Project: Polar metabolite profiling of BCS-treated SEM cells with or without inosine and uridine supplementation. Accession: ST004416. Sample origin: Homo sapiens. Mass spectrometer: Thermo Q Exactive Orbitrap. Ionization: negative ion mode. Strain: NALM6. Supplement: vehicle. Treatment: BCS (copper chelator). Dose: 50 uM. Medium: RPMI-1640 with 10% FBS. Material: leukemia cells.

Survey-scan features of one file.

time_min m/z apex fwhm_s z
9.06 324.065 1.3e5 6 -
9.08 96.970 1.3e6 5 -
9.08 362.041 4.3e5 25 -
9.08 303.053 3.5e5 8 -
9.08 302.534 3.5e5 14 -
9.08 330.051 3.3e5 10 -
9.08 395.027 2.9e5 16 -
9.08 353.053 2.7e5 24 -
9.08 218.031 2.4e5 37 -
9.08 396.068 1.9e5 16 -
9.08 334.046 1.8e5 6 -
9.08 308.981 1.6e5 15 -
9.08 351.038 1.5e5 10 -
9.08 422.997 1.4e5 8 -
9.10 346.046 7.0e5 13 -
9.10 380.052 5.0e5 15 -
9.10 193.036 4.4e5 42 -
9.10 481.039 3.3e5 22 -
9.10 391.088 3.1e5 17 -
9.10 219.052 3.0e5 18 -
9.10 129.013 2.5e5 25 -
9.10 359.061 2.5e5 20 -
9.10 383.064 2.4e5 12 -
9.10 471.025 2.4e5 18 -
9.10 263.041 1.9e5 12 -
9.10 103.040 1.8e5 12 -
9.10 173.027 1.8e5 29 -
9.10 84.009 1.3e5 14 -
9.10 528.088 1.3e5 8 -
9.10 201.041 9.7e4 12 -
9.12 80.965 1.2e6 181 -
9.12 275.041 1.0e6 43 1
9.12 191.011 5.4e5 8 -
9.12 207.052 2.8e5 36 -
9.12 341.005 2.3e5 12 -
9.12 381.542 2.0e5 13 -
9.12 213.988 1.7e5 32 -
9.12 99.006 1.6e5 7 -
9.12 184.980 1.4e5 7 -
9.14 606.074 1.6e6 16 1
9.14 345.023 1.0e6 14 -
9.14 364.057 6.8e5 10 -
9.14 258.038 5.5e5 13 -
9.14 229.987 3.1e5 16 -
9.14 585.076 1.7e5 15 -
9.16 96.970 1.6e6 14 -
9.16 164.058 1.2e6 21 -
9.16 117.017 3.5e5 7 -
9.16 147.078 2.0e5 14 -
9.16 394.951 1.7e5 15 -
9.16 421.113 1.7e5 14 -
9.16 74.033 8.7e4 6 -
9.17 183.972 5.8e5 23 -
9.17 409.014 2.6e5 8 -
9.17 256.236 2.4e5 18 -
9.17 513.089 2.1e5 16 -
9.17 116.987 1.7e5 13 -
9.17 289.020 1.4e5 12 -
9.17 168.013 1.2e5 5 -
9.19 379.028 1.6e6 14 -
9.19 168.992 1.2e6 14 -
9.19 613.142 8.5e5 13 1
9.19 541.085 4.3e5 18 -
9.19 139.005 3.2e5 36 -
9.19 157.125 3.1e5 30 -
9.19 382.965 3.1e5 25 -
9.19 564.964 2.8e5 13 -
9.19 393.981 1.5e5 12 -
9.21 253.050 8.6e5 13 -
9.21 342.076 5.8e5 28 -
9.21 291.083 5.8e5 20 -
9.21 190.949 3.4e5 12 -
9.21 444.016 3.3e5 17 -
9.21 209.042 3.0e5 14 -
9.21 601.035 2.9e5 13 -
9.21 121.031 2.6e5 23 -
9.21 216.020 2.2e5 38 -
9.21 383.065 1.8e5 7 -
9.21 334.046 1.7e5 5 -
9.21 131.027 1.6e5 29 -
9.21 136.005 1.1e5 7 -
9.21 397.042 1.1e5 10 -
9.23 129.015 6.3e5 9 -
9.23 479.085 4.3e5 16 -
9.23 583.025 3.9e5 9 -
9.23 361.039 3.5e5 25 -
9.23 487.021 2.3e5 18 -
9.25 523.072 9.5e5 14 -
9.25 147.025 7.1e5 9 -
9.25 147.079 4.4e5 21 -
9.25 208.047 4.2e5 27 -
9.25 191.090 4.1e5 22 -
9.25 129.059 3.4e5 21 -
9.25 146.982 3.1e5 10 -
9.25 567.065 2.5e5 14 -
9.25 430.061 1.8e5 22 -
9.25 301.018 1.5e5 10 -
9.25 394.041 1.5e5 18 -
9.25 209.111 1.3e5 7 -
9.25 202.037 1.3e5 13 -
9.25 101.013 1.1e5 10 -
9.27 191.012 1.2e6 14 -
9.27 191.008 4.4e5 10 -
9.27 520.990 4.3e5 21 -
9.27 227.961 4.3e5 24 -
9.27 755.079 4.1e5 13 -
9.27 281.028 3.8e5 21 -
9.27 86.033 3.7e5 17 -
9.27 172.026 3.7e5 23 -
9.27 147.023 3.2e5 8 -
9.27 251.018 2.4e5 27 -
9.27 235.027 1.8e5 22 -
9.27 148.037 1.8e5 14 -
9.27 212.998 1.3e5 7 -
9.29 131.000 1.3e6 24 -
9.29 152.982 9.1e5 35 -
9.29 217.016 8.8e5 24 -
9.29 147.037 7.2e5 21 -
9.29 231.051 4.6e5 15 -
9.29 174.014 3.7e5 20 -
9.29 275.125 2.6e5 14 -
9.29 377.033 2.3e5 13 -
9.29 143.109 1.6e5 21 -
9.31 425.003 1.8e6 21 1
9.31 119.036 1.6e6 45 -
9.31 557.078 1.6e6 14 1
9.31 443.014 1.4e6 22 -
9.31 617.032 8.8e5 16 -
9.31 441.050 8.2e5 21 -
9.31 343.028 5.8e5 21 -
9.31 601.071 5.0e5 18 -
9.31 405.029 5.0e5 18 -
9.31 102.028 4.5e5 28 -
9.31 339.200 4.4e5 44 -
9.31 173.017 4.2e5 13 -
9.31 619.083 2.4e5 15 -
9.31 100.988 2.1e5 10 -
9.31 583.060 1.9e5 28 -
9.31 156.032 1.4e5 14 -
9.33 599.020 6.7e5 17 1
9.33 635.042 5.4e5 8 -
9.33 502.980 4.9e5 17 -
9.33 586.992 4.2e5 22 -
9.33 86.987 2.0e5 20 -
9.33 439.013 1.4e5 8 -
9.33 102.263 1.1e5 14 -
9.35 423.039 1.1e6 22 -
9.35 191.028 7.6e5 22 -
9.35 129.016 7.4e5 16 -
9.35 191.032 4.7e5 18 -
9.35 129.027 4.1e5 6 -
9.35 213.002 3.0e5 27 -
9.35 263.041 2.5e5 20 -
9.35 251.041 2.2e5 24 -
9.35 297.153 2.2e5 46 -
9.37 191.012 1.0e6 20 -
9.37 147.038 8.2e5 23 -
9.37 129.025 6.6e5 24 -
9.37 147.040 3.3e5 12 -
9.37 368.008 2.6e5 15 -
9.37 618.034 2.5e5 16 -
9.39 72.993 3.4e5 9 -
9.39 89.013 2.9e5 16 -
9.39 149.029 1.9e5 13 -
9.39 129.010 1.7e5 9 -
9.39 137.037 1.4e5 12 -
9.41 100.012 5.8e5 27 -
9.41 461.024 3.0e5 21 -
9.41 281.051 2.8e5 8 -
9.41 84.017 1.7e5 31 -
9.41 518.975 1.6e5 16 -
9.41 111.021 1.1e5 13 -
9.42 140.013 1.5e6 25 -
9.42 441.069 7.8e5 41 -
9.42 555.063 4.2e5 12 -
9.42 299.038 2.7e5 18 -
9.42 440.072 2.6e5 20 -
9.42 101.027 1.8e5 8 -
9.42 149.038 1.7e5 22 -
9.42 113.014 1.3e5 12 -
9.44 399.042 1.6e6 15 1
9.44 417.052 1.1e6 14 1
9.44 440.998 7.8e5 15 -
9.44 351.093 2.0e5 43 -
9.44 390.048 1.7e5 10 -
9.44 183.007 1.3e5 6 -
9.46 415.036 1.4e6 12 1
9.46 119.000 3.4e5 18 -
9.46 422.987 3.3e5 14 -
9.46 421.024 3.3e5 17 -
9.46 421.039 3.0e5 17 -
9.46 190.949 2.6e5 6 -
9.46 504.009 2.4e5 17 -
9.46 277.936 2.2e5 10 -
9.46 231.028 1.7e5 9 -
9.46 96.009 1.6e5 7 -
9.46 302.052 1.6e5 16 -
9.46 422.062 1.5e5 13 -
9.48 228.997 6.9e5 14 -
9.48 615.016 3.4e5 14 -
